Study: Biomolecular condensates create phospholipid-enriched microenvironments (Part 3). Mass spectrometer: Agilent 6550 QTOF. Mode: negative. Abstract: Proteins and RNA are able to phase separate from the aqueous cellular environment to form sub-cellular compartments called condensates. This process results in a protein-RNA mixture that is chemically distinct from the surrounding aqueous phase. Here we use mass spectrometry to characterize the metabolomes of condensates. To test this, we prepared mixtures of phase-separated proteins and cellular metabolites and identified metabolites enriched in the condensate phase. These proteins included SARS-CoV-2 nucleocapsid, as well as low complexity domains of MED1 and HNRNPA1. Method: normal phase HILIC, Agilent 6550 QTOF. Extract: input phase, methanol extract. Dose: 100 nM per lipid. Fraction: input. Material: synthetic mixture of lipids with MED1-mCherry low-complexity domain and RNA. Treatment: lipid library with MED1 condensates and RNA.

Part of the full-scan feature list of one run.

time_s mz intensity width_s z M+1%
162 190.966 6.1e4 13 - -
162 119.035 3.8e4 11 - -
163 123.044 1.9e5 188 - -
163 145.540 1.3e5 189 - -
163 89.025 9.8e4 18 - -
165 103.004 5.3e4 16 - -
171 232.925 2.0e5 38 1 15
171 417.071 4.5e4 81 - -
176 402.083 1.3e6 17 1 15
176 424.063 5.4e4 18 - -
177 109.992 4.4e5 15 - -
177 194.906 7.0e4 61 - -
177 80.965 6.2e4 16 - -
179 391.009 4.0e5 316 - -
181 414.081 3.8e4 19 - -
183 346.998 3.7e4 10 - -
186 392.011 8.9e4 315 1 35
187 315.041 1.8e5 201 - -
187 105.019 6.9e4 16 - -
192 155.002 4.2e4 61 - -
194 61.988 4.7e4 196 - -
203 194.995 5.7e4 12 - -
206 112.986 2.8e5 418 - -
206 68.996 6.0e4 406 - -
209 135.030 7.1e4 12 - -
211 289.275 5.2e4 8 - -
215 289.274 5.2e4 15 - -
217 94.991 3.7e5 17 - -
224 167.002 4.6e4 27 - -
226 125.002 1.4e6 13 1 2
238 152.987 8.6e5 35 1 4
240 182.997 4.5e4 37 - -
242 445.075 5.0e4 36 - -
244 112.938 1.7e5 25 - -
245 162.983 4.1e4 393 - -
248 289.280 5.2e4 10 - -
252 289.273 5.5e4 11 - -
272 292.087 3.8e6 331 - -
278 116.929 1.1e5 150 - -
284 292.155 2.3e5 146 - -
333 152.987 9.8e5 20 1 4
333 445.076 8.1e4 21 - -
333 182.997 5.5e4 29 - -
352 289.272 4.4e4 15 - -
353 112.937 8.6e4 78 - -
361 170.083 3.9e4 127 - -
364 138.983 6.0e4 90 - -
365 138.971 6.6e4 16 - -
383 289.281 4.6e4 8 - -
385 241.109 5.0e4 228 - -
390 144.997 4.8e4 74 - -
405 605.156 3.0e5 288 1 24
417 292.155 1.9e5 115 - -
429 335.048 1.1e6 17 1 11
429 315.042 3.2e5 70 - -
430 161.021 2.5e5 17 - -
430 289.284 4.2e4 5 - -
444 147.030 1.3e5 12 - -
451 171.067 2.9e5 14 1 9
454 919.228 6.2e4 52 - -
456 551.067 4.1e4 11 - -
460 369.060 1.6e5 113 - -
460 187.064 4.3e4 17 - -
462 161.045 9.0e4 9 - -
465 333.039 5.2e4 125 - -
466 351.050 2.0e5 118 - -
470 187.098 6.7e4 10 - -
472 192.088 1.2e5 9 - -
472 627.137 3.9e4 61 - -
477 170.082 5.8e4 53 - -
477 316.044 3.9e4 83 - -
478 117.020 1.3e5 9 - -
480 373.010 5.5e4 33 - -
481 313.065 2.0e5 74 - -
482 116.035 4.9e4 17 - -
483 160.026 6.4e5 16 - -
483 174.041 4.6e5 14 1 8
485 171.067 4.3e5 31 1 9
485 127.076 5.8e4 29 - -
492 133.015 4.0e6 13 1 4
492 115.004 1.7e5 14 - -
492 314.968 3.9e4 12 - -
493 236.988 1.6e5 15 1 12
494 235.992 4.1e4 16 - -
497 209.013 3.9e4 9 - -
498 291.153 5.8e5 7 - -
498 272.089 2.0e5 11 - -
498 194.906 1.1e5 60 - -
498 288.950 6.4e4 10 - -
499 319.115 2.3e5 12 1 13
499 88.988 2.2e5 14 - -
499 147.030 5.6e4 9 - -
500 176.057 8.6e4 10 - -
501 190.036 8.8e5 6 1 7
501 389.005 3.6e5 8 1 12
502 204.052 4.5e4 8 - -
505 389.051 2.6e6 16 1 12
505 288.003 7.7e4 9 1 17
505 323.022 5.5e4 59 2 37
506 467.027 6.6e4 17 1 24
506 449.017 4.8e4 17 1 28
506 411.031 4.2e4 17 - -
507 117.020 1.0e5 42 1 6
507 370.054 4.0e4 14 1 20
508 1033.988 3.2e5 93 - -
509 173.082 3.7e4 17 - -
510 194.927 5.6e5 14 - -
510 196.924 5.6e4 14 - -
510 216.910 5.0e4 16 - -
511 175.938 1.7e5 50 - -
512 174.938 2.8e6 50 - -
512 176.935 2.2e5 50 - -
512 196.976 7.1e4 10 - -
512 284.268 4.3e4 264 - -
513 144.993 4.7e4 118 - -
515 233.155 2.0e5 187 - -
515 98.957 1.5e5 50 - -
515 329.030 8.3e4 11 - -
515 227.202 6.6e4 133 - -
515 178.072 5.0e4 13 1 16
515 269.248 4.5e4 138 - -
515 224.137 3.9e4 150 - -
515 417.072 3.7e4 125 - -
516 96.960 3.8e6 49 - -
516 59.014 1.5e6 242 - -
516 283.264 2.1e5 269 - -
516 255.233 2.1e5 271 1 18
516 239.129 5.7e4 149 1 17
516 193.087 3.9e4 118 - -
516 351.220 3.7e4 100 - -
516 231.062 3.7e4 12 - -
517 292.946 1.2e5 89 1 18
517 379.252 4.3e4 101 - -
518 99.009 4.3e4 170 - -
523 438.013 1.3e5 13 1 19
523 420.002 9.8e4 13 1 21
523 243.087 3.9e4 10 - -
524 360.036 4.0e6 13 1 10
525 249.025 2.2e5 10 1 10
525 361.995 1.5e5 13 1 23
525 187.072 4.7e4 16 - -
526 262.069 5.6e6 14 1 8
526 218.078 2.1e5 16 1 9
526 340.045 6.7e4 16 1 21
526 322.034 5.9e4 15 - -
533 132.031 4.3e5 15 - -
535 203.068 7.9e4 13 - -
536 252.915 3.3e5 54 - -
536 223.134 2.6e5 159 - -
536 155.002 2.2e5 181 - -
537 253.914 3.8e4 54 - -
538 270.925 8.8e4 54 1 12
538 131.035 5.9e4 32 - -
539 352.997 3.1e5 12 1 15
539 356.993 1.2e5 12 - -
539 229.046 5.4e4 10 - -
539 277.181 4.6e4 121 - -
540 241.144 8.9e4 173 - -
540 356.002 5.2e4 22 - -
540 254.911 4.6e4 50 - -
541 145.047 5.6e4 8 - -
547 347.004 1.4e6 12 1 16
547 368.987 1.0e5 15 - -
547 173.996 9.4e4 12 2 17
547 350.998 8.4e4 12 - -
547 695.013 6.0e4 8 1 38
547 639.092 5.0e4 10 1 29
547 370.982 4.4e4 15 - -
548 172.998 2.2e5 13 2 14
548 172.958 1.9e5 102 - -
550 194.906 1.2e5 43 - -
551 335.048 5.3e5 26 1 12
551 315.042 4.7e5 26 1 12
551 542.950 9.5e4 15 1 24
552 340.001 2.0e5 21 1 25
552 343.995 1.5e5 25 1 18
553 291.084 3.6e6 29 1 10
553 319.115 4.4e5 22 1 14
553 243.088 2.3e5 7 1 13
553 293.176 1.3e5 103 1 18
553 246.940 1.1e5 79 - -
553 115.921 1.0e5 182 - -
553 116.928 9.6e4 104 - -
553 233.925 9.1e4 88 - -
553 370.869 6.1e4 10 1 24
553 323.187 6.0e4 98 1 25
553 373.009 5.7e4 30 - -
553 344.040 5.1e4 114 1 38
553 336.898 4.8e4 10 1 23
554 232.925 5.6e5 89 - -
554 309.171 3.7e5 92 1 19
554 292.892 2.7e5 47 - -
554 310.902 2.0e5 48 1 20
554 234.922 8.7e4 88 - -
554 170.082 7.1e4 29 - -
554 157.062 7.0e4 11 - -
554 185.082 6.1e4 108 - -
554 252.015 6.0e4 110 - -
554 293.891 5.4e4 46 - -
554 294.890 4.2e4 49 1 16
555 330.094 1.0e5 11 1 15
555 130.945 6.3e4 176 - -
556 162.077 7.1e4 8 - -
556 229.072 4.1e4 7 - -
556 100.934 4.0e4 172 - -
558 351.998 6.3e4 13 - -
559 327.081 1.1e5 26 - -
559 289.115 5.7e4 14 - -
561 403.067 8.1e5 18 1 14
562 405.025 3.2e5 25 1 24
562 383.076 2.0e5 25 1 17
562 365.064 4.9e4 24 - -
562 653.108 4.1e4 12 - -
565 305.101 2.2e7 27 1 17
565 611.205 2.9e5 13 1 23
565 273.073 2.7e5 25 1 11
565 191.020 1.3e5 10 - -
565 633.187 1.3e5 12 1 28
565 303.190 5.0e4 12 - -
568 589.160 5.4e4 10 - -
572 261.074 6.3e6 13 1 11
572 359.040 1.9e5 14 1 16
573 339.049 5.8e4 14 - -
574 360.999 5.7e4 14 - -
574 321.038 4.6e4 13 - -
575 619.171 3.9e4 12 - -
575 252.915 3.8e4 16 - -
577 203.067 4.0e4 22 - -
578 389.051 1.7e5 12 1 14
578 605.156 5.2e4 9 - -
579 145.039 1.1e5 11 - -
579 292.892 8.7e4 14 - -
579 313.065 5.8e4 11 - -
579 310.902 5.7e4 14 - -
580 292.088 9.2e5 11 - -
580 335.047 1.1e5 16 - -
580 391.009 5.5e4 10 - -
580 369.060 5.1e4 10 - -
584 604.178 6.7e4 14 - -
586 388.066 2.2e5 15 - -
586 312.081 5.2e4 16 - -
586 603.187 1.5e5 9 - -
586 390.026 1.2e5 12 - -
586 246.110 5.9e4 11 - -
588 290.101 1.7e7 13 - -
588 581.206 2.2e5 9 1 25
588 368.076 8.8e4 14 - -
588 350.065 3.8e4 14 - -
590 215.068 1.2e6 12 1 9
591 314.994 5.3e4 13 - -
593 343.021 8.9e4 9 - -
594 74.025 4.7e4 11 - -
595 344.006 1.0e5 10 1 17
596 307.080 2.2e6 10 1 11
596 233.078 1.2e5 10 - -
596 157.098 8.9e4 11 - -
596 201.088 6.3e4 10 - -
597 405.070 1.2e5 11 1 14
597 176.943 1.0e5 11 - -
597 385.055 5.4e4 11 - -
597 447.029 3.7e4 13 - -
598 327.081 4.5e4 14 - -
598 98.965 3.7e4 11 - -
600 319.115 9.3e4 18 1 14
600 252.015 3.7e4 37 - -
601 292.892 8.0e4 13 - -
601 194.906 7.4e4 18 - -
601 310.902 5.2e4 13 - -
601 234.923 4.3e4 16 - -
606 369.060 1.3e5 14 1 18
606 313.065 7.9e4 14 - -
607 389.051 2.6e5 12 1 13
607 391.009 1.8e5 12 1 23
607 351.050 1.7e5 15 1 17
607 333.039 4.8e4 29 - -
608 123.044 5.3e4 26 - -
612 238.892 9.6e4 22 - -
616 605.147 5.6e5 10 1 34
616 313.054 3.5e5 8 1 23
616 289.281 7.9e4 9 - -
617 919.209 6.7e4 8 1 58
617 156.023 4.2e4 7 - -
622 307.078 4.4e4 5 - -
623 171.069 6.0e4 7 - -
623 115.921 5.2e4 7 - -
623 293.176 4.0e4 4 - -
627 935.186 4.4e4 6 - -
629 329.031 8.0e5 12 1 11
630 659.068 9.0e4 9 - -
632 164.012 3.9e5 13 2 13
633 621.122 6.3e5 19 1 22
633 951.160 3.9e5 14 1 34
633 1281.196 8.5e4 10 1 47
640 291.086 2.5e7 441 - -
640 913.214 7.7e5 27 1 36
643 935.193 6.4e4 7 - -
644 605.156 2.8e5 9 1 23
644 313.065 3.9e4 6 - -
647 247.094 1.9e5 31 - -
648 292.088 8.6e6 31 1 17
649 145.039 5.9e5 11 - -
649 123.044 1.3e5 9 - -
649 145.540 8.3e4 9 - -
653 318.858 4.6e4 6 - -
655 329.031 4.7e5 6 1 12
655 855.206 8.5e4 7 - -
656 233.079 5.3e5 6 1 10
656 215.068 4.3e5 6 1 9
659 313.065 4.7e4 148 - -
660 122.970 2.3e6 25 - -
660 123.969 1.1e5 25 - -
660 124.966 7.3e4 26 - -
660 176.949 5.9e4 64 - -
661 98.972 1.6e5 38 - -
661 240.908 7.3e4 24 - -
661 96.976 3.8e4 66 - -
662 262.910 4.5e4 16 - -
663 320.881 7.1e4 16 - -
663 174.953 4.2e4 67 - -
663 322.877 3.9e4 16 - -
664 141.067 4.0e4 8 - -
664 242.904 3.7e4 18 - -
665 180.941 1.9e5 26 - -
668 178.945 6.4e4 41 - -
670 100.968 7.6e4 30 - -
670 238.912 4.4e4 32 - -
671 286.911 4.4e4 29 - -
674 284.915 1.0e5 31 - -
675 283.264 4.7e4 303 - -
682 144.975 4.9e4 54 - -
688 117.019 4.4e4 328 - -
688 415.063 4.3e4 70 - -
695 204.942 5.7e4 56 - -
696 389.050 5.5e4 63 - -
698 248.973 1.8e5 405 - -
711 606.158 4.4e4 151 - -
712 201.950 4.5e4 106 - -
713 202.946 2.2e5 99 - -
715 216.962 4.8e4 102 - -
717 115.921 3.9e4 134 - -
723 289.276 4.2e4 14 - -
723 157.062 8.1e4 10 - -
724 175.073 2.8e5 10 - -
746 255.233 5.4e4 305 - -
747 391.009 1.0e5 228 - -
752 289.279 4.7e4 15 - -
770 369.061 1.4e5 284 - -
772 351.050 1.5e5 313 - -
774 289.273 4.8e4 6 - -
789 289.277 4.9e4 21 - -
808 292.156 2.0e5 89 - -
827 292.156 2.1e5 42 - -
830 289.275 5.1e4 11 - -
862 289.275 5.1e4 9 - -
879 289.279 5.1e4 11 - -
890 292.155 2.1e5 17 - -
890 289.275 5.4e4 16 - -
909 473.034 5.5e4 281 - -
915 389.050 7.3e4 269 - -
919 262.069 5.2e4 344 - -
925 292.156 2.1e5 115 - -
930 289.286 5.3e4 6 - -
933 491.045 3.7e4 167 - -
976 194.906 4.8e4 272 - -
986 289.279 5.2e4 9 - -
993 315.042 2.6e5 282 - -
994 605.156 4.1e4 44 - -
1003 380.906 4.9e4 148 - -
1013 336.899 5.8e4 169 - -
1014 273.073 9.6e4 365 - -
1016 350.914 4.8e4 144 - -
1021 258.921 4.3e4 165 - -
1034 305.100 5.3e6 185 1 11
1040 290.100 1.4e5 42 - -
1045 343.996 5.6e6 26 1 11
1045 342.000 3.0e5 26 1 13
1049 319.115 1.5e5 31 - -
1051 171.067 2.1e5 33 - -
1056 208.935 4.7e4 17 - -
1057 483.136 8.7e4 16 1 28
1058 117.019 1.9e5 22 1 5
1061 103.004 3.8e4 21 - -
1087 305.024 1.8e5 66 1 10
1088 223.020 2.8e5 69 1 8
1089 141.017 4.0e6 83 1 4
1092 357.029 6.8e4 113 1 14
1092 387.026 6.6e4 53 1 15
1095 239.129 5.1e4 108 - -
1095 176.984 3.9e4 99 - -
1097 335.047 1.2e5 185 - -
1116 169.018 7.7e4 522 - -
1119 61.988 6.4e4 34 - -
1120 232.979 4.2e4 112 1 14
1122 117.019 2.2e5 29 1 5
1122 99.009 4.0e4 198 - -
1123 174.955 5.2e4 115 - -
1124 103.004 4.3e4 27 - -
1125 186.974 3.6e5 114 - -
1125 173.958 5.3e4 117 - -
1125 76.970 4.6e4 131 - -
